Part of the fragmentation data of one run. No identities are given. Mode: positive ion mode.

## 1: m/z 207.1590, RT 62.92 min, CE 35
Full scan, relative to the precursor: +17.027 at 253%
89.0021	21
106.9679	2
118.9374	3
123.0948	2
133.0730	48
145.0332	35
149.0028	3
151.0618	100
163.0434	2
165.0548	2
189.0724	6
191.0889	3

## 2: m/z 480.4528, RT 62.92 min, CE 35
168.9872	9
191.8096	17
199.1030	11
248.2401	13
265.2896	21
266.7049	10
269.0607	21
282.2061	10
292.2882	14
349.3520	22
380.1593	13
392.3413	14
393.3607	15
406.1004	11
408.4478	18
418.7601	14
423.4470	18
445.2461	19
447.3575	15
449.1554	30
462.2715	100
463.2558	63

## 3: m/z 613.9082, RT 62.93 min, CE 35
253.9172	17
259.1690	22
277.2451	28
295.1942	24
311.2471	40
313.3038	20
351.2993	15
367.2817	19
371.4540	21
397.2310	24
398.8492	21
423.2858	15
447.4237	18
465.0934	22
481.7095	23
509.5285	37
512.3811	19
525.6398	28
552.1381	15
567.8869	31
583.3185	25
595.2911	100

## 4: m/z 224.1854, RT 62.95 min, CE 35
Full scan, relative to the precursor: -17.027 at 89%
182.9233	100
200.8643	4
206.9870	84
208.0453	27
210.0293	3

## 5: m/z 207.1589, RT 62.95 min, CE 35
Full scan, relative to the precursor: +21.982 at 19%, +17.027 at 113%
88.9806	24
132.9437	49
145.0722	31
150.9968	100
163.1435	2
165.1086	4
165.9715	5
179.1783	4
189.1876	8
190.8520	4

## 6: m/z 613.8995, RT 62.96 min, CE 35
270.9607	11
325.1342	14
356.3223	11
375.1677	12
378.3345	16
393.3396	34
404.9664	20
439.4832	20
456.9572	14
483.5839	17
497.5977	16
507.2255	24
511.2276	21
518.1792	10
539.2239	26
553.1404	37
555.5997	14
569.7991	11
572.6603	10
577.3903	26
586.1505	12
595.4883	100

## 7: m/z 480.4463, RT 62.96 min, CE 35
164.8275	16
215.0884	13
241.1088	14
250.2496	13
293.2718	38
319.2007	22
322.9862	15
324.1187	27
360.1587	20
387.0254	25
392.1584	18
401.0937	17
407.2656	30
421.1532	15
422.7735	41
434.0871	15
435.3000	16
439.0611	33
444.3861	26
445.1521	29
462.6864	100
463.4014	64

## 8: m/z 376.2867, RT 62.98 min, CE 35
135.0612	7
155.0822	18
165.0680	8
169.0788	10
170.0819	12
209.1761	15
218.7994	13
251.2577	8
270.3280	8
277.2899	11
311.1937	8
316.3337	16
317.0345	21
325.2094	7
326.8702	16
333.6551	14
335.3789	8
339.9995	11
341.3146	68
345.1518	17
358.3790	100
359.2285	79

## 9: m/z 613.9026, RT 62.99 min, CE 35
234.2433	29
251.0941	21
267.1762	18
291.2341	17
309.2535	15
335.2720	33
351.3030	22
367.4230	15
387.2097	23
391.1559	17
407.1075	36
455.2130	17
463.5654	19
482.2012	17
483.2354	69
497.2626	23
533.2245	20
558.9037	15
567.9362	20
577.7902	100
592.0762	42
595.4838	39

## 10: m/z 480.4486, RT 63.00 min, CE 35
163.0350	16
180.9463	27
194.2111	13
223.9937	14
309.1327	36
325.2300	22
364.0596	21
380.0583	17
383.7413	26
385.9597	14
418.7176	13
420.2698	17
435.6609	13
439.1057	14
444.4325	51
445.7131	69
448.2934	17
457.1631	14
459.8294	16
462.1016	100
463.4731	70
468.6522	52

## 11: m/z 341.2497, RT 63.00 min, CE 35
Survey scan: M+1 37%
108.9781	2
121.0454	3
135.0398	3
146.9501	2
149.1084	2
209.0325	2
245.2255	2
253.0772	3
305.2081	4
323.2046	100

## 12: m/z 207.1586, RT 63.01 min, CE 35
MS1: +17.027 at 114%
88.9196	22
106.9829	2
118.9116	3
132.9546	56
137.0972	3
144.9919	32
149.1141	4
151.0761	100
165.1977	3
165.9879	2
179.1154	3
189.0942	10
191.0762	2

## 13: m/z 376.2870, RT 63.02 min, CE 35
123.1554	14
152.8750	14
155.0515	12
209.1852	10
211.2048	9
253.2519	10
271.1681	20
290.1066	9
293.0763	21
304.9534	27
316.0743	11
317.2213	19
327.2397	14
332.0583	17
335.2687	15
341.1271	22
344.7536	33
347.7817	17
355.9742	12
359.1775	100
366.7486	9
373.9515	14

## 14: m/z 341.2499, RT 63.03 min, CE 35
108.9991	2
120.8753	3
135.1165	3
137.1268	2
183.0850	2
209.1332	3
305.2307	4
323.2376	100
324.2286	2

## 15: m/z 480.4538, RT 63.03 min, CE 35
157.0580	14
163.0387	19
219.9668	13
239.0540	11
255.0272	28
277.1918	15
282.8443	25
309.0315	25
359.9877	19
373.3934	15
393.1768	12
398.0896	23
410.7578	16
427.2892	64
429.4669	32
435.2298	46
438.9942	23
445.1272	72
452.0629	18
452.8004	18
462.3069	81
463.2952	100

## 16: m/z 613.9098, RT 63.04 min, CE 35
194.9622	33
265.0295	38
295.2469	33
319.0178	27
321.1697	24
356.1130	26
360.3063	25
399.1967	42
407.3063	28
441.3359	52
442.5045	27
464.3174	24
473.5769	24
481.2455	88
491.2510	37
533.5599	31
541.8420	41
551.0358	100
553.5938	37
565.3793	27
595.2800	65
596.1622	45

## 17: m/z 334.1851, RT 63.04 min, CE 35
109.0087	21
113.0546	19
114.8405	17
123.1333	8
125.0633	13
137.0916	11
149.0174	16
153.1934	9
167.0714	31
168.8994	22
170.9763	13
261.7943	8
271.0100	12
275.1944	11
287.2667	12
288.1983	14
291.1756	8
292.7272	9
298.3141	16
299.0922	24
316.0817	85
317.0163	100

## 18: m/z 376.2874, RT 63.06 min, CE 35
111.1500	7
121.0395	7
148.0931	7
155.1127	10
187.1949	6
195.0690	9
225.0123	14
236.9822	12
243.1068	17
264.3127	12
269.1574	17
274.2039	6
275.3102	8
309.0923	9
330.2429	10
331.3105	13
332.1170	8
340.0824	36
340.7803	43
358.1908	100
359.3034	29
369.3107	11

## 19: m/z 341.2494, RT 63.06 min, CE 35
109.0361	2
121.0251	3
123.1252	3
135.0525	3
149.0767	3
160.9125	3
183.1318	2
197.0361	2
247.3044	5
253.1155	2
305.2925	6
323.2372	100

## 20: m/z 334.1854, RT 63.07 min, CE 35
96.9679	11
100.8605	21
108.8863	18
111.0243	17
112.9501	24
114.9969	19
123.0474	14
127.0602	17
148.9569	39
167.0249	54
169.1692	33
170.9222	13
257.1336	20
274.1774	17
288.1749	14
290.2419	14
292.7677	26
298.1409	12
298.8907	45
316.2999	100
317.2165	38
322.0214	16

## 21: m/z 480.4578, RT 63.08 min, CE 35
201.2294	11
263.2307	10
264.0472	11
291.9190	14
300.3292	17
336.0699	12
341.1788	16
346.1094	13
382.2458	11
395.1718	12
399.1870	16
404.3258	14
421.2251	18
427.2162	33
431.7259	11
433.3097	16
439.0121	29
443.9499	10
445.4003	29
458.9983	19
462.1202	60
463.1511	100

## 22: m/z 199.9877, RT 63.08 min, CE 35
68.9437	5
69.9837	2
74.0751	2
82.0621	2
83.0568	3
84.0953	5
95.0446	2
96.0307	2
97.1238	3
98.0372	2
99.9241	3
107.0957	3
108.0601	3
122.0141	3
129.0724	3
158.8525	100
164.1091	4
177.0201	2
181.0766	3
182.1109	6
183.0275	8

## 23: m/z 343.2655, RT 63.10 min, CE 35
307.2968	4
325.2338	100

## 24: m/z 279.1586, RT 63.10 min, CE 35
94.9091	6
121.1565	3
122.9912	4
149.0678	36
155.0609	5
164.9928	3
167.1861	7
173.2149	6
179.0405	5
193.0520	15
201.0684	7
204.8566	100
207.1754	8
211.0387	4
219.0578	10
221.0758	29
233.1494	7
234.9440	24
252.9350	12
261.2505	40
262.1532	6
263.1152	15

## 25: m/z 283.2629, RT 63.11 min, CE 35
94.9072	15
107.0883	8
109.0819	15
123.0942	8
135.0750	19
137.0503	5
142.8309	5
149.0524	10
151.0583	6
163.1037	10
165.0410	6
169.0015	7
177.1797	8
191.0609	5
209.0968	5
225.1286	11
237.0892	6
239.1375	6
247.2114	41
255.0472	5
265.1841	100
267.1339	10

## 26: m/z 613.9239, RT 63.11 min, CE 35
244.9727	36
249.1409	51
307.1732	41
311.1757	54
319.2964	34
369.3004	72
371.4413	38
412.7221	50
419.4379	51
425.3595	81
427.4316	94
440.9554	38
455.2798	80
481.3133	59
483.7401	47
513.3694	88
525.2900	80
541.1852	36
551.3265	50
555.3604	58
579.1657	58
595.4196	100

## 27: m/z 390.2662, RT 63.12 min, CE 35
145.0380	8
153.0227	16
155.1889	9
173.0326	12
197.0001	9
221.1117	12
226.9985	10
229.0817	8
267.2330	8
269.2728	9
271.7745	13
301.0760	12
312.8927	19
322.9215	8
327.1804	10
331.2440	10
337.1909	15
341.2368	100
348.9152	11
354.1558	26
355.2287	93
371.3619	7

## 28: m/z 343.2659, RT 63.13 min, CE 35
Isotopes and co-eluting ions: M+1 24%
307.3193	4
324.3973	5
325.2900	100

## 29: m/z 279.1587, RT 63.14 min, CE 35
86.8652	3
94.9489	7
123.0631	5
148.9637	26
167.1313	5
192.9789	15
195.0811	4
200.7788	6
204.9556	100
207.0869	5
208.8866	4
215.2563	2
221.1575	36
235.0988	36
237.1072	14
243.2543	18
252.9942	3
261.1657	41
262.9058	12
274.2220	3

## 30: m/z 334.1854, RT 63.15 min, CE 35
100.9355	10
109.0476	38
111.1520	16
112.9954	18
115.0356	15
119.1064	11
122.8591	13
148.9751	49
157.2004	10
161.0623	9
167.0426	30
168.9792	35
171.0152	23
183.1261	14
227.1767	17
256.7511	11
258.0264	17
292.8021	22
298.9873	70
308.0642	11
315.8727	79
316.8565	100

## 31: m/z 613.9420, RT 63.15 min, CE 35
227.0588	26
235.0989	51
236.9738	26
293.3094	62
309.9836	29
321.0300	29
323.1324	35
327.1199	33
402.8707	62
421.7363	25
441.1559	41
469.3495	26
473.3874	27
497.3898	41
511.2164	35
516.7558	27
522.3481	21
525.5510	35
553.5839	37
567.9092	41
595.4879	100
596.2376	61

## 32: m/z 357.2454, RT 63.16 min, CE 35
213.1363	3
245.2516	2
283.1093	2
321.1740	10
329.2997	3
339.2415	100
340.1694	3

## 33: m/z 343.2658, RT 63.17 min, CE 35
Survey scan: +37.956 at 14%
307.2871	4
325.2124	100

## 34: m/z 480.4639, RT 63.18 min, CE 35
175.0794	11
219.2114	12
251.3121	18
262.2738	18
322.0913	16
323.2487	15
324.2050	18
337.2368	15
339.7207	13
353.3467	15
359.6765	18
377.0505	19
380.3508	10
405.2064	20
407.7026	20
422.6999	28
423.3548	18
439.0063	19
445.0464	100
452.3902	10
461.8572	12
463.3085	92

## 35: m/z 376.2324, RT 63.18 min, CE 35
149.1773	6
152.0240	4
153.0924	6
209.0109	5
215.0967	5
220.9940	5
230.9609	8
246.1601	5
266.8236	9
268.2605	5
270.9703	6
277.3253	10
295.2609	9
312.2154	14
313.2413	19
315.8945	5
330.9870	5
334.1658	29
334.9760	17
340.9511	76
358.1464	100
359.1787	51

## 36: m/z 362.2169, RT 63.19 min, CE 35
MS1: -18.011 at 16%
113.1318	47
136.9831	21
139.0872	27
148.1433	31
169.1104	28
209.2528	32
230.8835	23
276.2669	44
279.0363	27
284.9727	78
309.2114	79
316.1688	60
320.1476	48
321.0276	22
327.1517	51
340.3277	39
341.9536	37
343.3341	27
344.3584	100
345.0035	85
345.6936	39
352.6695	43

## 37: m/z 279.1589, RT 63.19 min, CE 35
95.0202	8
123.1405	4
149.0270	26
154.9846	4
160.8565	7
181.1447	6
193.0476	30
200.9429	5
203.1650	6
204.9185	100
206.9312	7
219.1676	11
221.0824	15
224.8294	6
232.8962	11
235.0017	26
243.1625	6
251.1096	10
252.8839	9
261.0294	55
263.1045	20
264.8021	5

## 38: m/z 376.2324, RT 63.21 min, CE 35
123.0282	16
137.1186	12
141.0245	7
144.8553	6
151.9866	9
182.9484	6
205.0753	8
211.1126	12
226.9731	7
241.1164	8
265.9980	9
271.1357	14
290.9467	8
299.2057	21
301.2132	22
312.9970	17
315.1180	8
323.2901	8
335.1799	21
340.9738	49
357.9730	100
359.0388	83

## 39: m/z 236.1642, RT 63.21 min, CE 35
151.0445	8
165.9916	100
221.1439	4

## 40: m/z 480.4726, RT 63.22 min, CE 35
249.0835	12
279.2118	9
307.0214	9
334.2573	11
373.1404	17
392.4118	19
393.1098	11
398.7566	8
410.9803	8
417.3008	9
420.2301	16
421.1912	23
423.4445	21
430.1441	14
437.4208	12
438.6520	8
444.6962	19
445.3412	8
462.2128	47
463.3227	100
471.4852	18
472.1916	13

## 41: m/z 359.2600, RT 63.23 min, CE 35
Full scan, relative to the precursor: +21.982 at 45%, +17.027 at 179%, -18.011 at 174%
164.9652	3
237.1826	2
255.1320	3
257.2437	2
260.0884	2
271.0292	15
287.0927	3
301.3326	4
313.2654	5
323.3156	20
341.2781	100

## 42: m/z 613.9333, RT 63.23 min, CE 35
181.9154	34
269.2468	23
301.0437	29
305.3456	45
323.2590	48
352.9796	26
359.0417	34
393.3554	28
441.0262	31
455.2092	69
467.1349	19
473.1871	43
483.1049	19
503.2464	43
505.4022	24
513.3285	45
521.3605	32
525.3687	84
526.4307	46
553.4003	100
595.4818	74
596.1525	64

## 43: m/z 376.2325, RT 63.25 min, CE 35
122.9725	10
166.2126	5
169.1464	5
178.2099	5
197.0674	5
197.8229	6
208.9077	8
238.9493	7
246.0080	5
252.2196	9
265.8000	7
269.3379	7
270.0498	6
285.0305	6
288.9776	5
312.7877	11
319.3474	12
335.0421	7
341.1918	63
354.9940	12
358.3788	100
359.0289	52

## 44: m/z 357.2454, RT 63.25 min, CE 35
269.1462	6
283.1096	3
314.1656	2
321.0566	7
339.2643	100

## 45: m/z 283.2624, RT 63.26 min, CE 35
81.0333	5
94.9666	22
107.0573	6
109.0875	17
120.9786	11
123.1621	10
135.0247	20
149.1042	11
163.0632	7
165.0941	10
182.9814	6
191.2455	7
195.1358	4
205.1139	4
225.1381	4
241.1318	12
241.9980	9
247.1648	37
250.9952	5
255.2222	4
265.2366	100
266.9981	7

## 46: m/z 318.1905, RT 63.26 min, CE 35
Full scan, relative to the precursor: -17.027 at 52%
99.0548	4
109.1288	5
122.9623	5
137.0960	4
141.0331	3
165.0937	5
182.9978	9
200.8590	5
205.0691	6
240.9122	7
242.1775	3
242.9145	5
254.7441	5
265.0119	5
267.1461	4
269.0712	8
270.3192	8
272.9120	7
274.1001	3
276.8344	3
283.2045	25
301.0526	100

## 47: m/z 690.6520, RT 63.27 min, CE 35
214.0461	21
227.0150	21
307.1461	23
343.1080	76
381.2050	53
468.1807	32
483.2730	45
505.4535	30
532.2924	62
543.0365	25
639.1502	48
644.1548	100
654.9182	65
656.2547	56
672.1295	83
673.0164	100

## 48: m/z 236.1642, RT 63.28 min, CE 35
151.0573	9
166.0607	100
221.0742	3

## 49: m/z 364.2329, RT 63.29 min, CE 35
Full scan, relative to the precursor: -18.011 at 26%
182.2312	3
183.0807	3
192.1537	3
226.0956	2
259.1241	100
276.2851	3
303.2122	5
308.3049	13
319.0341	2
328.3007	4
329.0848	2
346.2537	18
347.1565	10

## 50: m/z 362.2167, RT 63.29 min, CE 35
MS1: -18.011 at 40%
175.0138	5
182.2057	8
192.0059	6
193.1511	11
199.0781	4
227.8618	8
248.0103	4
250.9421	7
284.0787	5
286.7095	3
298.8892	8
302.2454	13
304.7869	7
313.0416	5
317.3847	7
318.2481	4
326.9708	15
331.2634	5
341.3165	6
342.0276	6
344.1938	100
345.2794	20

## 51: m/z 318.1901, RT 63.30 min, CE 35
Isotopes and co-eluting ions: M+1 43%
94.9832	2
100.9510	5
112.9348	3
114.9834	3
123.0086	5
126.9424	3
157.0414	3
169.0368	10
183.1241	7
213.0542	3
226.8644	3
243.0070	2
254.9020	2
273.0102	3
276.9943	3
282.0554	3
283.0620	22
287.2419	5
299.0018	5
300.2180	47
301.0256	100
304.0278	2

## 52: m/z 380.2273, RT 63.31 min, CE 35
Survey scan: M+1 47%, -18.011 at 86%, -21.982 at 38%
115.0401	4
123.0460	4
140.9770	6
143.0326	3
145.0625	3
180.1055	4
201.2117	8
203.1391	2
222.9711	2
249.0237	2
251.0549	3
292.1721	4
301.9609	3
312.7757	6
318.0833	7
331.2203	3
339.0076	5
344.9295	26
352.2020	4
353.0219	6
362.2559	100
363.0675	6

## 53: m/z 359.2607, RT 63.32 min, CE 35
121.0690	3
177.1164	2
189.1789	4
196.8022	3
211.1263	3
212.9640	3
226.8080	2
245.1291	3
271.2617	6
323.2290	21
324.0918	8
325.3087	2
328.3441	3
341.1647	100
342.1844	3
354.0552	3

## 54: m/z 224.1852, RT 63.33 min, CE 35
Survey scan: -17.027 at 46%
177.8957	6
179.9581	2
182.9291	100
200.7857	6
207.0580	90
208.0164	27
210.0670	3

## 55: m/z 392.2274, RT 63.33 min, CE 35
121.0062	2
122.8870	4
148.9548	100
149.9199	44
166.8985	31
168.0666	6
169.0193	7
201.1527	2
269.1240	3
279.0338	13
280.0803	27
316.2381	3
318.2187	3
329.2177	5
331.1124	2
343.1362	8
346.3282	4
356.3493	4
361.0102	6
372.0290	3
374.4300	48
375.3670	16

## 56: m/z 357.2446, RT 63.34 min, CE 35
209.0937	3
245.2721	3
281.1946	3
311.0383	3
315.9842	3
321.3380	8
339.2929	100

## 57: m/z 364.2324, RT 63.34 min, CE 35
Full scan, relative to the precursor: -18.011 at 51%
106.0417	2
115.0296	2
145.1756	4
150.8785	3
185.0090	3
251.0900	4
259.1548	100
284.2156	3
290.1407	3
303.3114	6
304.2590	3
307.0476	2
308.2975	14
315.0159	2
319.9857	4
322.6620	2
328.2877	7
329.0895	5
336.2072	4
346.2374	28
347.1215	16

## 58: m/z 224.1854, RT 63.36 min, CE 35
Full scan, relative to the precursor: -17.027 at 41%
98.0041	2
178.0912	2
182.8472	98
200.9197	2
206.0865	6
207.0500	100
208.1235	19
210.2330	2

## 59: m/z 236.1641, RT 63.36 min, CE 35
151.0725	10
166.0374	100
221.1113	4

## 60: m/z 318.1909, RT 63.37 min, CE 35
127.1457	3
141.0432	3
143.1187	2
152.9711	3
154.9617	3
156.9311	7
159.0845	3
164.9938	4
169.1356	4
183.1535	4
206.0185	2
229.0875	2
247.1385	2
254.7630	2
261.1316	2
267.2610	5
275.9359	2
277.0401	3
300.0222	21
300.9369	100

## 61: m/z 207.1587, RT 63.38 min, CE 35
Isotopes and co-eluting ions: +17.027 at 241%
88.9664	21
100.9343	4
119.0077	3
123.0432	3
132.9602	55
137.0170	2
145.0357	33
149.0181	4
151.0826	100
165.9940	2
179.0099	3
189.0878	9
191.0182	2

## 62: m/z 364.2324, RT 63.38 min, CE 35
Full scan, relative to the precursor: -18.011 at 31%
114.9585	3
169.0839	3
254.2862	2
259.2381	100
261.1383	2
282.2997	2
300.9466	6
304.1429	5
308.3103	15
318.2008	6
320.0601	2
322.0193	3
329.2247	5
345.2784	3
346.3752	36
347.3714	8
355.0451	3

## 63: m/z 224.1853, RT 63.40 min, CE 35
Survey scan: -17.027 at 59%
178.1269	3
182.9247	100
200.9237	4
207.0907	91
208.1135	27
209.8988	2

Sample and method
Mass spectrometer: LTQ-FT (Thermo Fisher Scientific)
Sample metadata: blank injection
Dataset: LC-MS analysis of parsley
Accession: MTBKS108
